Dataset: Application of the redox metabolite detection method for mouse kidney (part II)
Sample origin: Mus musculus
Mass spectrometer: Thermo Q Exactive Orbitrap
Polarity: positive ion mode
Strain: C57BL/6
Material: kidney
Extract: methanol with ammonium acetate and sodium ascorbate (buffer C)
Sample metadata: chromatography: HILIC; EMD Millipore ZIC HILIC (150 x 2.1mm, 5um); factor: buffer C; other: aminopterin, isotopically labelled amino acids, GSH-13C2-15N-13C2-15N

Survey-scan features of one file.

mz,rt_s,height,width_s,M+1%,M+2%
658.350,537,5.5e5,9,-,-
105.110,538,5.7e5,17,-,-
132.085,540,1.0e6,20,-,-
86.095,540,6.2e5,17,-,-
132.094,540,4.1e5,13,-,-
126.017,542,9.4e5,6,-,-
479.139,542,8.9e5,7,-,-
248.132,542,6.4e5,22,-,-
97.027,542,5.9e5,17,-,-
215.070,544,1.0e6,13,-,-
166.063,544,8.0e5,17,-,-
473.085,545,7.3e5,10,-,-
229.129,545,5.8e5,9,-,-
129.018,547,1.1e6,14,-,-
848.128,547,8.6e5,10,-,-
751.094,550,8.6e5,12,-,-
95.013,550,6.1e5,22,-,-
302.134,550,5.9e5,10,-,-
518.092,550,4.0e5,9,-,-
273.018,550,3.9e5,13,-,-
87.017,550,3.9e5,7,-,-
108.011,551,1.0e6,20,-,-
97.028,551,8.6e5,13,-,-
127.019,551,7.9e5,26,-,-
361.087,551,4.7e5,7,-,-
378.046,551,4.5e5,9,-,-
112.023,551,4.4e5,12,-,-
199.021,551,3.9e5,14,-,-
485.072,551,3.1e5,13,-,-
398.033,553,9.6e5,19,-,-
523.048,553,8.4e5,20,-,-
773.078,553,8.2e5,17,-,-
217.130,553,4.2e5,4,-,-
102.128,553,3.8e5,85,-,-
770.615,553,3.6e5,6,-,-
92.016,553,3.6e5,10,-,-
85.028,553,2.4e5,9,-,-
118.086,554,9.1e5,10,-,-
235.042,554,7.0e5,10,-,-
707.606,554,6.2e5,10,-,-
75.100,554,5.1e5,92,-,-
147.028,554,4.7e5,6,-,-
307.150,554,3.4e5,12,-,-
582.591,555,1.0e6,9,43,-
914.145,555,8.8e5,15,46,-
395.069,555,8.4e5,12,-,-
822.560,555,6.3e5,12,-,-
73.902,555,4.8e5,13,-,-
131.047,555,4.4e5,15,-,-
524.057,555,4.3e5,13,-,-
888.982,555,2.5e5,16,-,-
189.087,555,2.3e5,16,-,-
822.685,557,5.3e5,9,-,-
298.039,557,3.1e5,12,-,-
336.119,557,2.8e5,13,-,-
428.037,558,6.3e5,13,-,-
190.107,558,5.8e5,35,-,-
143.118,558,3.5e5,12,-,-
319.150,558,2.7e5,12,-,-
851.638,558,2.1e5,9,-,-
73.900,558,2.1e5,13,-,-
210.089,558,1.8e5,9,-,-
204.995,558,1.8e5,12,-,-
200.068,558,1.5e5,15,-,-
190.071,560,9.9e5,15,-,-
170.092,560,7.5e5,48,-,-
147.084,560,7.3e5,15,-,-
130.056,560,5.4e5,12,-,-
478.108,560,4.6e5,13,-,-
177.123,560,3.5e5,16,-,-
147.030,560,3.5e5,10,-,-
822.309,560,3.1e5,35,-,-
320.053,560,2.5e5,12,-,-
469.071,560,2.1e5,15,-,-
130.011,560,1.9e5,7,-,-
116.034,560,1.4e5,13,-,-
737.614,561,2.2e5,7,-,-
721.468,561,2.0e5,9,-,-
290.080,561,1.9e5,12,-,-
136.589,561,1.2e5,7,-,-
277.139,563,7.7e5,16,-,-
267.097,563,3.6e5,16,-,-
225.123,563,3.4e5,13,-,-
146.045,563,3.2e5,25,-,-
301.114,563,3.0e5,9,-,-
460.194,563,2.8e5,10,-,-
263.087,563,2.3e5,13,-,-
242.113,563,1.9e5,12,-,-
87.055,563,1.7e5,9,-,-
342.141,564,1.0e6,13,10,-
209.077,564,9.4e5,23,-,-
686.099,564,7.0e5,13,32,-
173.092,564,6.2e5,12,-,-
169.058,564,4.7e5,18,-,-
822.436,564,4.3e5,15,-,-
276.155,564,3.9e5,15,-,-
811.112,564,3.4e5,10,-,-
202.071,564,2.3e5,19,-,-
420.107,564,1.9e5,13,-,-
235.129,564,1.7e5,12,-,-
298.956,564,1.6e5,21,-,-
127.087,564,1.6e5,9,-,-
327.068,564,1.6e5,10,-,-
349.117,564,1.5e5,13,-,-
193.054,564,1.3e5,15,-,-
237.108,566,1.1e6,18,-,-
186.087,566,6.6e5,13,-,-
291.155,566,5.0e5,19,-,-
221.113,566,2.9e5,19,-,-
272.171,566,2.8e5,15,-,-
313.114,566,1.9e5,10,-,-
655.790,566,1.9e5,9,-,-
268.085,566,1.7e5,12,-,-
278.124,566,1.0e5,9,-,-
230.113,567,9.7e5,15,-,-
353.065,567,8.3e5,16,-,-
335.054,567,8.0e5,18,-,-
165.088,567,3.1e5,34,-,-
337.143,567,2.9e5,12,-,-
255.095,567,2.7e5,9,-,-
191.066,567,2.6e5,16,-,-
155.043,567,2.5e5,10,-,-
356.156,567,2.4e5,13,-,-
169.986,567,2.0e5,16,-,-
277.199,567,1.9e5,29,-,-
195.032,567,1.9e5,10,-,-
370.091,567,1.8e5,12,-,-
284.197,567,1.7e5,25,-,-
433.106,567,1.6e5,7,-,-
473.119,567,1.5e5,9,-,-
371.075,567,1.3e5,21,-,-
137.046,567,1.1e5,7,-,-
271.068,567,1.1e5,9,-,-
140.126,567,1.0e5,16,-,-
232.043,569,4.5e5,12,-,-
290.087,569,3.3e5,13,-,-
214.032,569,2.9e5,12,-,-
348.089,569,2.4e5,16,-,-
382.077,569,2.3e5,16,-,-
477.070,569,2.2e5,10,-,-
544.457,569,1.5e5,21,-,-
255.119,569,1.4e5,16,-,-
163.071,569,1.3e5,15,-,-
151.096,569,1.3e5,15,-,-
386.068,569,1.2e5,10,-,-
244.165,569,9.5e4,9,-,-
269.113,570,1.1e6,15,12,-
326.108,570,9.7e5,13,-,-
233.059,570,2.7e5,15,-,-
123.040,570,1.7e5,22,-,-
246.181,570,1.6e5,9,-,-
393.057,570,1.5e5,15,-,-
163.075,570,1.4e5,28,-,-
364.186,570,1.4e5,7,-,-
76.020,570,1.2e5,13,-,-
306.130,570,1.1e5,21,-,-
262.140,570,1.1e5,13,-,-
382.124,570,1.1e5,6,-,-
76.022,572,3.0e5,15,-,-
375.047,572,2.7e5,13,-,-
204.134,572,2.6e5,15,-,-
339.264,572,2.0e5,22,-,-
888.481,572,1.7e5,12,-,-
231.134,572,1.5e5,12,-,-
329.192,572,1.4e5,18,-,-
238.092,572,1.4e5,9,-,-
267.108,572,1.3e5,7,-,-
285.105,572,1.3e5,9,-,-
238.099,572,1.3e5,28,-,-
175.108,572,1.3e5,7,-,-
208.045,572,1.3e5,15,-,-
304.248,572,1.2e5,24,-,-
295.095,572,9.1e4,9,-,-
615.175,573,1.1e6,9,25,-
637.157,573,8.2e5,9,27,-
345.127,573,7.4e5,13,12,-
179.048,573,6.3e5,15,-,-
249.108,573,3.6e5,28,-,-
157.080,573,2.8e5,26,-,-
519.179,573,1.9e5,16,-,-
659.139,573,1.7e5,9,-,-
267.082,573,1.6e5,13,-,-
317.170,573,1.5e5,12,-,-
77.022,573,1.3e5,10,-,-
399.250,573,1.1e5,16,-,-
301.150,575,4.1e5,22,-,-
352.054,575,3.6e5,10,-,-
249.054,575,3.3e5,16,-,-
297.144,575,2.8e5,13,-,-
247.165,575,2.3e5,15,-,-
286.176,575,2.1e5,15,-,-
162.022,575,1.8e5,12,-,-
290.134,575,1.8e5,13,-,-
198.089,575,1.6e5,10,-,-
147.113,575,1.4e5,13,-,-
591.583,575,1.4e5,12,-,-
285.155,575,1.2e5,13,-,-
630.227,575,1.1e5,6,-,-
275.160,576,7.5e5,10,-,-
226.084,576,6.3e5,21,-,-
308.105,576,4.8e5,7,-,-
314.182,576,4.4e5,15,-,-
86.060,576,3.7e5,18,-,-
372.151,576,3.7e5,15,-,-
194.085,576,3.6e5,186,-,-
87.044,576,3.4e5,15,-,-
361.101,576,2.9e5,13,-,-
273.155,576,2.3e5,15,-,-
197.041,576,2.1e5,16,-,-
408.162,576,2.0e5,12,-,-
493.091,576,2.0e5,7,-,-
305.134,576,1.7e5,19,-,-
301.187,576,1.5e5,13,-,-
276.119,576,1.4e5,9,-,-
72.081,576,1.4e5,31,-,-
374.203,576,1.3e5,9,-,-
760.584,576,1.2e5,13,-,-
407.269,576,1.2e5,18,-,-
295.165,576,9.7e4,9,-,-
219.134,576,9.0e4,15,-,-
144.982,577,8.6e5,194,-,-
326.171,577,7.5e5,13,-,-
113.107,577,7.5e5,117,-,-
194.058,577,6.9e5,13,-,-
545.130,577,4.9e5,9,-,-
425.145,577,4.8e5,10,-,-
168.044,577,4.0e5,16,-,-
228.098,577,3.4e5,10,-,-
261.155,577,2.9e5,13,-,-
130.054,577,2.7e5,6,-,-
439.142,577,2.7e5,12,-,-
192.024,577,2.6e5,12,-,-
285.090,577,2.6e5,12,-,-
279.159,577,2.5e5,94,-,-
289.175,577,2.4e5,10,-,-
731.610,577,2.3e5,22,-,-
338.182,577,2.2e5,10,-,-
458.213,577,2.1e5,10,-,-
228.111,577,1.9e5,10,-,-
110.071,577,1.9e5,24,-,-
226.038,577,1.9e5,16,-,-
464.047,577,1.7e5,6,-,-
295.113,577,1.5e5,7,-,-
210.087,577,1.5e5,10,-,-
234.077,577,1.3e5,16,-,-
335.181,577,1.2e5,13,-,-
331.161,577,1.0e5,12,-,-
208.191,577,7.9e4,18,-,-
363.169,579,1.0e6,13,17,-
175.071,579,7.6e5,13,-,-
523.147,579,7.6e5,10,-,-
288.119,579,6.0e5,21,-,-
347.156,579,5.3e5,13,-,-
148.053,579,5.0e5,10,-,-
148.012,579,4.6e5,15,-,-
148.070,579,4.2e5,12,-,-
734.569,579,3.2e5,37,-,-
333.165,579,3.2e5,12,-,-
176.055,579,2.9e5,24,-,-
721.268,579,2.8e5,16,-,-
471.104,579,2.7e5,12,-,-
568.184,579,2.2e5,13,-,-
317.083,579,2.0e5,7,-,-
161.128,579,1.9e5,15,-,-
822.810,579,1.9e5,15,-,-
327.155,579,1.8e5,6,-,-
488.394,579,1.8e5,26,-,-
131.047,579,1.7e5,12,-,-
320.145,579,1.7e5,21,-,-
386.239,579,1.7e5,10,-,-
629.136,579,1.6e5,9,-,-
347.102,579,1.5e5,12,-,-
240.604,579,1.4e5,12,-,-
328.186,579,1.4e5,10,-,-
466.035,579,1.3e5,10,-,-
113.000,580,5.5e5,13,-,-
450.061,580,5.1e5,16,-,-
131.034,580,4.1e5,15,-,-
245.113,580,2.4e5,12,-,-
220.081,580,1.6e5,13,-,-
105.074,580,1.2e5,12,-,-
235.169,580,1.0e5,13,-,-
149.057,582,1.0e6,16,-,-
146.165,582,8.3e5,26,-,-
170.042,582,8.1e5,10,-,-
266.123,582,7.2e5,12,-,-
331.111,582,6.2e5,12,-,-
420.332,582,5.5e5,291,-,-
152.049,582,5.2e5,15,-,-
227.034,582,2.4e5,13,-,-
475.082,582,2.4e5,10,-,-
234.097,582,2.4e5,9,-,-
260.124,582,1.8e5,7,-,-
138.055,582,1.6e5,16,-,-
85.028,582,1.6e5,10,-,-
409.013,582,1.6e5,6,-,-
299.171,582,1.6e5,6,-,-
401.063,582,1.5e5,10,-,-
360.362,582,1.4e5,35,-,-
211.056,582,1.3e5,7,-,-
183.169,582,1.2e5,12,-,-
100.076,582,9.3e4,26,-,-
562.095,583,8.3e5,12,-,-
254.019,583,7.4e5,9,-,-
101.035,583,6.8e5,18,-,-
154.074,583,6.1e5,15,-,-
470.144,583,5.1e5,12,-,-
393.039,583,4.9e5,12,-,-
262.103,583,4.8e5,13,-,-
222.079,583,4.5e5,15,-,-
347.085,583,4.2e5,9,-,-
260.027,583,3.7e5,9,-,-
311.160,583,3.6e5,10,-,-
668.156,583,3.3e5,12,-,-
426.183,583,2.6e5,9,-,-
491.157,583,2.1e5,7,-,-
188.176,583,1.7e5,25,-,-
251.185,583,1.1e5,19,-,-
282.221,583,1.1e5,22,-,-
403.232,583,9.8e4,15,-,-
119.058,585,1.0e6,18,-,-
333.117,585,7.7e5,10,-,-
116.107,585,6.3e5,29,-,-
646.175,585,3.8e5,9,-,-
703.575,585,3.4e5,88,-,-
346.197,585,3.1e5,16,-,-
524.185,585,2.1e5,9,-,-
690.138,585,1.9e5,7,-,-
242.059,585,1.8e5,16,-,-
353.108,585,1.6e5,6,-,-
883.209,585,1.6e5,6,-,-
559.094,585,1.4e5,13,-,-
329.148,586,6.8e5,15,-,-
118.065,586,6.8e5,16,16,79
775.135,586,4.1e5,12,-,-
222.029,586,3.8e5,15,-,-
407.115,586,2.8e5,10,-,-
409.154,586,1.9e5,18,-,-
427.151,586,1.4e5,9,-,-
313.143,586,1.4e5,24,-,-
421.111,588,9.8e5,12,-,-
340.028,588,4.7e5,20,-,-
582.061,588,3.8e5,16,-,-
423.074,588,3.3e5,13,-,-
71.073,588,1.8e5,9,-,-
119.067,588,1.4e5,19,-,-
111.092,589,5.7e5,93,-,-
285.119,589,4.7e5,15,-,-
582.211,589,3.1e5,7,-,-
130.061,589,2.7e5,21,-,-
80.973,589,2.4e5,9,-,-
104.107,589,1.4e5,15,-,-
537.166,589,1.3e5,113,-,-
427.106,591,8.8e5,12,-,-
118.064,591,8.1e5,9,13,-
339.108,591,7.8e5,10,-,-
531.136,591,7.6e5,13,25,-
156.042,591,5.0e5,12,-,-
118.066,591,5.0e5,16,-,-
86.096,591,3.8e5,18,-,-
412.113,591,3.7e5,19,-,-
395.161,591,3.5e5,13,-,-
264.054,591,2.8e5,18,-,-
441.176,591,2.3e5,10,-,-
158.045,591,2.2e5,19,-,-
255.134,591,2.2e5,35,-,-
214.083,591,1.9e5,13,-,-
192.032,591,1.6e5,20,-,-
263.049,592,4.7e5,18,-,-
743.145,592,3.6e5,10,-,-
187.001,592,3.4e5,18,-,-
183.802,592,2.0e5,12,-,-
118.096,592,1.5e5,19,-,-
184.139,594,1.0e6,15,-,-
271.103,594,7.5e5,19,-,-
184.088,594,7.0e5,12,-,-
184.090,594,6.6e5,9,-,-
184.055,594,5.5e5,9,-,-
264.047,594,5.1e5,20,-,-
417.186,594,4.6e5,13,-,-
144.065,594,4.0e5,21,-,-
410.058,594,3.6e5,10,-,-
248.053,594,2.0e5,7,-,-
171.138,594,1.9e5,76,-,-
164.092,594,1.6e5,15,-,-
436.074,594,1.3e5,10,-,-
172.153,594,1.2e5,15,-,-
499.240,595,6.5e5,12,-,-
230.991,595,6.0e5,15,-,-
74.024,595,5.6e5,15,-,-
643.092,595,2.6e5,11,-,-
296.160,595,2.3e5,14,-,-
323.002,595,2.1e5,7,-,-
139.055,595,1.9e5,12,-,-
155.010,595,1.6e5,8,-,-
184.415,595,1.2e5,12,-,-
333.165,595,1.2e5,6,-,-
139.112,595,1.0e5,8,-,-
118.086,597,6.9e5,11,-,-
184.142,597,6.7e5,12,-,-
